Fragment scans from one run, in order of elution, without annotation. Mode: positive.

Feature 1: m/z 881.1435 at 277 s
# Product m/z,Relative
116.071,73
136.076,69
185.165,60
211.143,20
213.160,100
217.120,100
230.112,47
308.197,49
331.160,23
340.162,49
376.223,29
391.233,67
409.245,54
453.243,38
519.292,25
537.301,64
620.345,28
638.349,64
639.352,25
735.405,29
753.413,75
754.415,24

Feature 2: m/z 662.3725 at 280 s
# Product m/z,Relative
70.067,7
101.072,6
120.082,10
129.100,6
199.108,8
209.093,9
245.113,100
246.116,15
297.689,6
298.175,26
299.181,6
342.182,13
355.161,7
397.243,29
427.267,6
455.262,7
468.318,6
496.312,25
497.316,8
583.323,18
584.323,10
622.030,26

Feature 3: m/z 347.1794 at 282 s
# Product m/z,Relative
133.031,6
171.092,4
199.122,15
213.137,23
214.148,9
215.154,17
231.149,41
232.150,5
345.216,100
347.180,16

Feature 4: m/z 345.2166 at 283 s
# Product m/z,Relative
199.123,9
213.138,10
214.144,5
231.150,26
232.154,5
345.216,100

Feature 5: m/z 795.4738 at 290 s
# Product m/z,Relative
86.097,13
183.149,21
199.108,22
209.092,19
211.144,25
227.103,22
231.170,40
280.165,32
308.160,16
326.171,27
393.250,24
421.245,16
439.255,23
441.307,33
478.266,16
566.319,16
614.845,14
680.393,25
680.893,20
736.936,21
737.435,20
795.473,100

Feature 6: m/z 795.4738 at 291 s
# Product m/z,Relative
86.097,20
183.149,30
199.108,32
209.092,30
211.144,33
227.102,30
231.170,53
280.166,43
308.160,23
326.171,34
393.249,31
421.244,20
439.256,26
441.307,36
478.267,19
496.277,17
566.320,19
680.392,26
680.894,22
736.935,21
737.436,19
795.474,100

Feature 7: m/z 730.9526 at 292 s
# Product m/z,Relative
70.066,10
86.097,8
169.133,100
170.136,12
183.149,15
197.128,76
211.144,18
231.170,24
310.213,20
367.235,12
441.306,13
496.805,9
510.803,29
511.304,17
559.330,31
559.830,23
615.872,37
616.372,30
616.876,12
672.413,20
672.915,16
730.952,53

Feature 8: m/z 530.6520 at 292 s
# Product m/z,Relative
70.066,46
86.097,96
118.085,47
155.083,30
169.133,61
181.097,65
183.150,49
185.163,24
197.129,37
199.107,61
209.093,100
227.102,48
231.172,59
280.166,55
308.159,34
336.205,20
393.246,56
410.253,26
421.245,28
439.252,23
467.274,30
478.266,27

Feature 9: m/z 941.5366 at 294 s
# Product m/z,Relative
136.075,52
169.134,17
181.096,31
183.150,14
197.129,15
211.144,17
231.170,20
258.109,17
275.103,16
292.129,100
293.131,18
421.172,68
422.175,18
441.307,31
615.870,15
617.292,16
730.377,21
730.952,23
731.455,16
825.953,17
826.448,16
941.535,77

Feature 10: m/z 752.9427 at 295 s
# Product m/z,Relative
263.139,43
264.142,7
308.198,5
360.191,100
361.195,24
638.350,5
751.435,7

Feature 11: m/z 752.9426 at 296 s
# Product m/z,Relative
70.066,5
211.145,5
263.140,48
264.141,8
360.192,100
361.193,24
638.353,8
751.435,6

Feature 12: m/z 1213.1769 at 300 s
# Product m/z,Relative
245.114,100
246.116,9
342.182,14
355.162,15
356.144,6
373.172,19
427.270,6
453.248,8
455.266,18
456.268,6
486.276,6
555.335,8
566.330,22
583.325,86
584.329,27
682.395,8
827.429,100
828.437,46
829.440,12
926.492,8
927.501,7
1032.619,7

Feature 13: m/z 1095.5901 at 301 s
# Product m/z,Relative
326.207,12
339.203,30
342.186,12
347.172,9
410.241,23
460.255,10
470.243,28
471.247,8
513.287,9
541.280,36
542.283,11
557.312,15
670.392,18
688.349,40
689.348,12
773.440,9
783.477,11
801.432,43
802.435,17
914.516,34
915.521,18
1095.590,100

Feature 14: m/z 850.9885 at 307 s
# Product m/z,Relative
86.097,16
169.134,60
183.149,27
197.128,14
211.144,32
231.170,61
324.228,17
338.135,55
339.139,11
409.208,57
410.212,15
437.203,100
438.207,26
441.307,39
442.311,11
550.287,41
551.290,14
607.308,17
630.841,13
679.367,10
711.394,12
735.909,11

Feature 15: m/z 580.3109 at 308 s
# Product m/z,Relative
70.067,32
86.098,73
118.087,34
167.080,36
169.133,100
195.077,44
197.127,39
213.084,35
231.172,50
358.190,32
424.212,64
424.879,30
478.238,32
480.240,27
500.288,54
507.265,31
515.776,39
576.285,41

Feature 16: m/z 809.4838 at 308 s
# Product m/z,Relative
217.132,4
245.128,5
279.170,4
342.181,7
360.192,4
376.224,15
473.276,100
474.279,32
475.282,6
638.350,5
751.433,6

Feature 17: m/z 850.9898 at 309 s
# Product m/z,Relative
86.097,23
169.133,87
183.150,34
197.128,22
211.143,36
231.169,57
310.212,14
324.229,22
338.135,58
409.209,67
410.213,17
437.203,100
438.207,26
441.307,42
550.286,38
551.288,14
607.310,20
630.838,15
631.345,12
683.399,13
711.390,12
736.411,14

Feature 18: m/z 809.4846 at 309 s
# Product m/z,Relative
217.134,5
245.128,6
279.171,5
342.180,5
376.223,15
473.276,100
474.279,30
475.280,7
638.354,5
751.435,8

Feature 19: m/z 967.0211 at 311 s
# Product m/z,Relative
136.075,34
169.132,29
197.128,40
227.102,77
231.171,27
235.143,29
245.129,26
249.126,26
263.139,25
296.196,33
299.208,23
326.171,49
342.183,29
455.265,38
475.222,100
476.225,28
583.323,100
584.326,32
638.351,35
888.466,26
908.488,22
929.001,26

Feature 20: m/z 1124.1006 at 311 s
# Product m/z,Relative
169.134,14
197.128,16
199.108,16
200.101,13
227.102,53
249.127,22
296.197,21
326.171,43
342.179,20
455.266,28
472.291,15
475.222,100
476.223,24
537.303,16
583.323,85
584.326,26
638.350,35
728.396,16
908.489,19
1032.613,17
1057.542,40
1058.540,25

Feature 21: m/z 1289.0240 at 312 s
# Product m/z,Relative
227.103,32
249.126,7
326.170,33
327.175,7
342.182,7
455.266,15
472.292,7
475.222,100
476.224,21
477.223,8
583.323,53
584.326,15
603.279,8
638.351,9
682.391,6
887.965,12
888.465,11
1032.609,10
1033.614,7
1057.539,26
1058.542,14
1059.539,6

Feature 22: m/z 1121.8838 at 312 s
# Product m/z,Relative
120.080,51
136.075,68
169.133,100
185.164,59
197.128,91
213.160,55
227.102,47
231.170,69
258.107,51
292.128,57
310.212,79
421.172,54
441.307,85
475.222,77
583.325,65
615.873,43
730.954,94
731.452,80
744.079,55
1008.547,67
1008.880,63
1094.676,59

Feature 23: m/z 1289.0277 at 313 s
# Product m/z,Relative
199.106,7
227.103,36
249.127,7
326.172,29
342.181,7
455.263,14
475.223,100
476.227,22
477.219,6
555.332,6
583.325,51
584.326,16
603.278,10
638.352,7
887.969,11
888.467,10
888.975,6
1032.612,11
1033.611,6
1057.540,23
1058.545,12
1059.547,6

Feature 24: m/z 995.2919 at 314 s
# Product m/z,Relative
185.165,22
197.128,26
199.108,25
213.159,29
227.103,72
249.126,26
296.197,29
326.171,46
342.180,29
376.223,17
455.264,35
475.222,94
476.224,21
537.301,18
583.324,100
584.328,35
620.342,22
638.351,42
908.488,25
944.509,25
945.009,29
945.512,18

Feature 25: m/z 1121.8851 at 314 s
# Product m/z,Relative
120.081,57
136.076,72
169.133,92
185.165,55
197.127,80
213.158,67
231.169,67
258.107,43
292.129,59
310.212,93
421.171,56
441.309,99
615.871,57
730.952,100
731.456,95
743.746,49
744.081,54
830.795,45
1008.548,60
1008.881,60
1094.669,66
1095.673,46

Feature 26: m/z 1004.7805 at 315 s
# Product m/z,Relative
136.075,74
185.165,77
213.160,100
217.134,32
226.119,20
227.103,31
245.127,21
261.121,15
326.171,21
340.162,43
376.223,40
453.244,27
475.223,52
476.228,20
583.323,28
620.346,18
638.351,25
709.702,15
710.033,23
944.509,17
945.014,21
945.513,20

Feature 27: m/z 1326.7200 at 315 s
# Product m/z,Relative
227.102,30
249.126,6
326.171,33
327.173,6
342.182,6
455.267,13
475.222,100
476.225,23
477.223,6
583.325,56
584.326,19
603.278,8
638.352,11
682.394,6
944.510,13
945.010,12
945.512,7
1032.609,13
1033.613,8
1057.540,37
1058.540,19
1059.541,7

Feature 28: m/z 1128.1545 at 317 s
# Product m/z,Relative
233.165,26
258.108,12
261.159,78
262.162,16
292.130,21
374.244,67
375.247,15
405.213,19
421.170,22
441.307,43
442.311,12
509.314,13
534.254,15
537.310,19
665.367,22
681.326,13
794.408,55
795.412,23
1013.076,12
1094.674,12
1103.613,12
1128.156,100

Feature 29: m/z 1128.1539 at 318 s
# Product m/z,Relative
120.082,20
136.076,16
183.148,16
211.145,22
231.171,15
233.168,28
249.158,16
261.160,92
262.162,14
292.128,34
374.244,78
375.248,19
405.212,27
421.171,31
441.307,56
537.304,20
665.366,29
681.327,24
794.408,48
795.406,31
1094.659,15
1128.156,100

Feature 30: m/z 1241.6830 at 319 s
# Product m/z,Relative
245.113,89
441.307,100
583.325,41
649.321,61
649.822,43
730.951,71
731.456,62
734.375,67
807.906,72
808.410,49
864.449,80
864.951,79
865.450,49
920.992,63
921.497,66
1094.668,51
1131.069,72
1131.577,84
1132.074,53
1151.691,89
1152.694,51
1241.681,66

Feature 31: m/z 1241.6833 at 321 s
# Product m/z,Relative
245.112,79
326.171,37
441.308,86
475.220,86
583.324,100
584.323,47
649.322,51
730.951,66
731.454,44
734.374,45
734.873,38
779.398,40
807.912,42
864.451,65
864.954,52
920.989,45
921.498,41
1131.070,40
1131.577,73
1151.692,50
1152.695,38
1241.681,39

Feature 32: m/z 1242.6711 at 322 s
# Product m/z,Relative
227.103,33
296.197,12
308.197,11
326.170,29
340.162,13
409.246,10
455.263,11
475.221,100
476.226,15
537.305,11
583.323,58
584.327,25
638.349,33
639.356,11
772.401,11
818.428,19
818.932,16
1032.609,27
1033.610,14
1057.537,39
1058.540,23
1183.616,11

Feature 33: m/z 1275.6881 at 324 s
# Product m/z,Relative
227.102,27
308.195,10
326.171,25
340.163,10
342.181,7
409.245,12
455.265,13
475.222,100
476.226,21
537.304,8
583.325,59
584.327,23
603.279,9
638.351,27
639.352,10
867.964,9
871.472,9
1032.609,22
1033.614,14
1057.538,35
1058.539,18
1059.542,8

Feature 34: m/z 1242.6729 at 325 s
# Product m/z,Relative
227.103,38
308.197,10
326.172,38
340.162,18
455.266,15
475.222,100
476.223,23
583.324,61
584.324,18
603.287,11
638.349,29
639.361,10
772.406,13
818.426,15
818.929,20
933.544,10
1032.603,20
1033.609,11
1057.530,34
1058.539,19
1183.615,17
1184.618,10

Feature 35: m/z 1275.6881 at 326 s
# Product m/z,Relative
227.102,35
308.195,9
326.170,28
340.161,12
409.243,13
455.267,17
475.222,100
476.225,21
537.305,8
583.326,64
584.325,21
603.276,9
638.350,25
639.353,11
867.966,11
871.471,10
933.539,9
1032.608,25
1033.620,14
1057.540,36
1058.544,19
1059.535,8

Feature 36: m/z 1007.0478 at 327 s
# Product m/z,Relative
150.059,20
199.108,23
201.123,27
227.102,69
249.127,31
296.196,21
300.192,60
326.172,45
340.161,45
342.182,23
453.244,29
455.266,39
463.257,25
475.222,97
476.224,25
583.323,100
584.325,29
638.351,37
908.488,21
933.536,19
968.022,20
968.523,20

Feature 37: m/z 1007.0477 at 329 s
# Product m/z,Relative
199.108,25
201.124,35
226.118,25
227.102,67
249.127,39
296.198,24
300.192,67
326.171,50
340.163,51
365.217,21
453.245,35
455.264,32
463.255,20
475.222,100
476.225,23
555.330,21
583.324,100
584.325,36
638.355,38
809.418,22
933.542,24
968.523,24

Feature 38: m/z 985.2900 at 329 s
# Product m/z,Relative
226.118,25
227.102,59
249.127,27
296.196,21
326.170,44
340.160,54
342.181,27
376.225,21
453.246,34
455.266,31
475.222,100
476.226,23
583.323,82
584.328,25
620.345,25
638.352,34
809.419,20
834.472,20
908.485,20
924.505,19
925.006,26
933.539,21

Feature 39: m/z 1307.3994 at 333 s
# Product m/z,Relative
227.101,31
231.171,9
326.169,33
327.172,9
453.246,10
455.270,14
457.266,100
458.268,27
475.219,9
583.322,57
584.327,25
585.328,15
638.352,29
682.388,11
908.482,15
924.507,12
925.008,10
984.553,13
1032.608,24
1033.617,10
1039.586,43
1040.589,28

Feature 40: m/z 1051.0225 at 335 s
# Product m/z,Relative
70.066,12
120.080,36
136.076,31
169.133,14
183.149,12
187.144,100
197.129,11
211.143,18
215.138,23
226.119,11
231.170,20
278.150,9
324.229,9
367.231,10
395.226,14
421.169,14
431.215,11
441.309,15
526.278,14
673.335,10
730.955,16
731.445,12

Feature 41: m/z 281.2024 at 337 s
# Product m/z,Relative
133.101,6
184.111,9
199.136,8
265.169,18
266.175,10
281.200,100

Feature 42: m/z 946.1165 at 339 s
# Product m/z,Relative
86.098,24
101.072,9
104.052,10
120.081,54
136.075,39
187.144,100
197.127,19
211.141,10
215.138,27
226.117,21
231.172,20
278.148,21
292.129,14
296.163,9
354.211,10
367.231,16
377.219,12
395.229,14
441.307,10
509.266,8
730.952,9
871.482,9

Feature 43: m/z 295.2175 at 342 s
# Product m/z,Relative
105.070,17
133.101,100
134.105,10
295.215,17

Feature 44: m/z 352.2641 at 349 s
# Product m/z,Relative
105.069,2
133.102,18
147.082,6
324.268,5
352.264,100

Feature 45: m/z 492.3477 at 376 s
# Product m/z,Relative
202.156,5
474.338,100
475.341,44
476.337,9
492.347,21

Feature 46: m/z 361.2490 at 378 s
# Product m/z,Relative
133.102,10
174.129,5
216.174,68
217.179,4
262.180,100
263.182,14

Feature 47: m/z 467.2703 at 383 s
# Product m/z,Relative
103.052,4
133.102,3
199.129,5
319.220,13
320.218,6
347.179,4
467.270,100

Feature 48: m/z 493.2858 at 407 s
# Product m/z,Relative
131.050,2
329.200,6
344.225,27
345.232,18
346.240,2
491.366,2
493.287,100

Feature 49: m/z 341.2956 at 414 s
# Product m/z,Relative
105.069,10
133.101,100
134.103,12
339.280,5
341.296,34

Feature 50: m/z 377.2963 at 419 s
# Product m/z,Relative
115.056,4
117.070,100
118.074,12
159.116,28
377.296,15

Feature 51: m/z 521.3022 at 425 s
# Product m/z,Relative
119.084,9
121.103,5
125.000,5
133.101,10
147.117,5
157.016,4
161.095,4
175.029,6
175.150,7
184.073,100
193.039,6
217.157,9
273.122,4
291.127,14
309.136,19
373.169,23
374.170,6
391.180,53
392.185,12
409.186,9

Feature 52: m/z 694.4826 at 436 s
# Product m/z,Relative
105.068,5
133.101,64
134.105,7
365.140,3
542.373,6
694.482,100

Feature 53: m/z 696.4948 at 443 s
# Product m/z,Relative
93.073,7
135.117,28
136.121,6
542.358,7
560.375,11
562.396,14
563.391,10
696.500,100

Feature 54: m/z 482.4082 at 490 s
# Product m/z,Relative
89.060,40
133.085,100
134.090,25
177.115,30
283.177,100
284.180,20

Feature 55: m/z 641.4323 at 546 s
# Product m/z,Relative
638.431,5
641.434,100

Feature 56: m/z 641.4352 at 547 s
# Product m/z,Relative
117.093,4
283.259,4
641.435,100

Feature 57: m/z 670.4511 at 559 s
# Product m/z,Relative
622.031,5
667.402,6
670.453,100

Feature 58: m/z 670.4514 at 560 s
# Product m/z,Relative
622.031,5
670.458,100

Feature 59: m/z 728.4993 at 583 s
# Product m/z,Relative
313.199,3
728.498,100

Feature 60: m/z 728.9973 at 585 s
# Product m/z,Relative
186.124,4
389.256,5
447.287,4
727.490,11
728.999,100

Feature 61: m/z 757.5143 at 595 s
# Product m/z,Relative
184.073,5
190.900,4
233.176,3
447.284,3
563.374,3
621.416,3
755.457,8
757.518,100

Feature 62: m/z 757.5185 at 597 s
# Product m/z,Relative
186.126,3
331.207,2
447.296,4
505.335,3
621.430,3
679.456,3
737.496,3
755.452,3
757.517,100

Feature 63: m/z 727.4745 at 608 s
# Product m/z,Relative
533.333,4
704.471,8
705.485,4
727.472,100

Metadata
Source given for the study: food metagenome
Acquired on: maXis
Run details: extract: ethanol; method: C18 RP-UHPLC, Bruker maXis Impact Q-TOF, positive mode LC-MS/MS; material: food and beverage
Title: Global Foodomics dataset 3500
MassIVE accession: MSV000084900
